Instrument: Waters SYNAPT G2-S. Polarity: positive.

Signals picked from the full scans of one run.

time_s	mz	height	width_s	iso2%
22	453.165	2.7e5	4	11
22	655.378	5.9e4	6	-
22	699.404	5.3e4	5	-
22	611.352	5.2e4	5	-
22	634.450	5.1e4	7	-
22	722.500	5.0e4	5	-
22	567.326	4.3e4	4	-
22	787.456	3.7e4	5	-
22	523.300	3.0e4	6	-
22	664.458	2.4e4	5	-
22	313.273	2.3e4	6	-
22	437.192	2.2e4	4	-
22	744.434	2.2e4	5	-
22	479.274	1.9e4	6	-
22	553.310	1.7e4	6	-
22	701.405	1.5e4	6	-
22	509.285	1.1e4	8	-
23	326.377	4.8e4	5	-
23	381.250	4.7e4	3	-
23	409.280	2.2e4	4	-
23	298.346	1.2e4	5	-
23	431.390	9.4e3	5	-
23	268.263	8.1e3	4	-
25	365.156	2.1e4	4	-
25	409.181	1.9e4	4	-
25	541.259	1.8e4	4	-
25	453.207	1.8e4	3	-
25	585.285	1.8e4	4	-
25	497.233	1.8e4	4	-
25	629.311	1.5e4	3	-
25	673.337	1.1e4	6	-
25	360.109	9.6e3	4	-
26	335.109	3.8e4	5	12
26	247.048	3.1e4	9	-
26	164.128	1.2e4	5	-
26	317.099	1.0e4	5	-
27	319.135	1.3e4	7	-
27	841.662	1.1e4	8	-
28	268.999	3.0e4	4	-
28	191.022	1.8e4	6	-
28	843.677	1.5e4	8	-
28	131.002	1.5e4	7	-
28	857.692	1.3e4	7	-
28	831.676	1.2e4	6	-
28	815.647	1.2e4	7	-
28	845.691	1.1e4	7	-
28	871.707	9.8e3	7	-
28	855.677	9.5e3	7	-
28	830.666	7.4e3	8	-
28	551.500	7.2e3	6	-
30	731.132	6.1e5	20	16
30	715.158	1.2e5	17	12
30	1097.233	1.9e4	19	-
30	173.079	1.5e4	12	-
30	187.028	9.8e3	11	-
30	957.817	7.8e3	3	-
31	610.181	3.2e4	7	43
31	279.085	2.4e4	12	9
31	684.199	2.1e4	7	52
31	536.162	1.6e4	6	32
31	1013.664	1.1e4	7	-
31	403.109	1.0e4	15	23
31	721.489	7.9e3	3	-
31	705.129	7.7e3	4	-
32	806.235	1.5e5	4	13
32	514.532	1.5e5	4	8
32	458.470	1.2e5	4	-
32	171.063	9.5e4	8	-
32	550.626	8.8e4	4	8
32	486.501	7.6e4	5	-
32	358.367	1.9e4	3	-
32	522.595	1.5e4	4	-
32	230.007	1.3e4	5	-
32	228.098	1.2e4	13	-
32	570.594	1.1e4	3	-
32	1145.749	8.9e3	4	-
32	1101.723	8.7e3	4	-
32	1057.700	8.5e3	4	-
32	389.093	8.2e3	11	-
32	693.057	7.2e3	6	-
33	332.330	4.0e6	4	3
33	360.361	1.6e6	4	3
33	304.299	5.9e5	3	2
33	368.424	1.0e5	6	-
33	240.268	7.6e4	3	-
33	268.299	3.1e4	3	-
33	388.392	2.5e4	3	-
33	340.393	1.9e4	3	-
33	640.584	1.9e4	3	-
33	300.086	1.2e4	6	-
33	312.362	1.1e4	3	-
33	277.104	1.0e4	6	-
33	231.120	9.1e3	3	-
34	245.099	1.3e5	12	-
34	261.073	6.9e4	13	9
34	402.356	2.4e4	3	-
34	230.248	2.3e4	3	-
34	428.371	1.9e4	3	-
34	321.130	1.3e4	6	-
34	541.259	1.1e4	3	-
34	217.104	1.1e4	4	-
34	365.155	1.1e4	3	-
34	409.182	1.0e4	3	-
34	453.207	8.7e3	4	-
34	431.390	7.1e3	4	-
35	253.025	8.3e3	7	-
36	268.999	3.2e4	8	14
36	263.110	1.7e4	24	-
36	1098.236	1.1e4	21	-
36	268.003	7.4e3	7	-
37	343.069	8.2e3	17	-
40	283.044	3.8e4	16	-
40	285.040	1.4e4	16	15
41	136.049	5.2e4	15	-
41	152.014	2.8e4	12	-
41	133.040	2.7e4	12	-
41	244.060	1.7e4	13	-
41	269.064	7.1e3	13	-
43	265.072	3.6e5	12	1
43	212.034	7.4e4	13	-
43	325.092	4.8e4	12	3
43	189.569	3.0e4	11	-
43	303.028	1.1e4	15	24
43	142.045	1.0e4	13	-
43	170.024	8.9e3	12	-
43	198.019	8.5e3	18	-
43	311.077	7.5e3	11	-
44	378.130	2.8e4	13	-
44	396.102	1.5e4	13	42
44	280.047	1.0e4	13	-
44	357.118	7.3e3	11	-
45	303.046	9.0e3	13	-
46	289.046	4.4e4	12	48
48	301.048	2.4e4	13	-
48	206.114	1.5e4	7	-
48	152.022	1.1e4	29	-
50	319.021	7.1e3	10	-
51	385.009	1.1e4	4	-
51	468.580	8.0e3	22	-
53	186.088	1.0e4	14	-
53	470.577	9.0e3	19	-
53	336.690	8.9e3	33	-
55	302.074	1.6e4	8	-
56	114.067	3.9e5	32	-
57	264.119	5.5e4	8	2
57	339.068	4.0e4	8	11
57	323.094	1.1e4	9	-
57	246.108	7.7e3	8	-
63	146.093	8.2e3	5	-
65	320.074	1.4e5	5	11
65	304.100	6.5e4	5	-
65	715.159	4.6e4	7	10
65	174.077	3.6e4	8	-
66	282.118	4.4e4	7	-
66	150.077	2.1e4	7	-
66	132.066	1.8e4	7	-
66	246.098	1.5e4	7	-
67	411.182	7.9e3	5	-
70	751.230	5.4e4	6	20
71	730.205	1.5e4	16	-
72	421.148	1.8e4	6	-
72	347.054	7.5e3	7	-
73	437.122	4.2e4	6	10
73	436.129	1.8e4	6	-
73	842.245	7.2e3	13	-
74	263.110	1.6e5	7	2
74	279.085	8.8e4	13	8
74	379.116	1.3e4	5	-
77	806.236	6.8e5	13	12
77	1172.338	2.7e4	12	28
77	268.263	7.3e3	15	-
78	240.232	1.6e4	15	-
79	265.068	2.0e4	6	-
79	249.094	1.8e4	8	-
79	753.212	7.3e3	40	-
86	731.133	3.8e5	26	16
86	715.159	7.5e4	25	11
86	1097.233	1.5e4	26	34
86	289.047	8.8e3	8	-
87	906.254	1.2e4	48	-
88	758.218	4.0e4	43	58
89	832.236	2.1e4	48	66
89	908.254	9.6e3	49	30
91	684.199	7.9e4	38	52
91	537.164	1.6e4	32	-
92	360.362	6.8e5	83	-
92	304.299	2.5e5	87	3
92	514.532	5.5e4	97	-
92	240.269	3.6e4	80	-
92	430.387	2.9e4	39	-
92	402.356	2.9e4	39	-
92	393.078	1.4e4	21	-
92	388.392	1.2e4	81	-
92	202.082	1.2e4	9	-
92	427.156	1.2e4	19	-
92	437.102	1.0e4	23	-
92	411.182	1.0e4	28	-
92	281.050	9.1e3	35	-
93	332.330	1.7e6	82	3
93	610.181	9.6e4	29	46
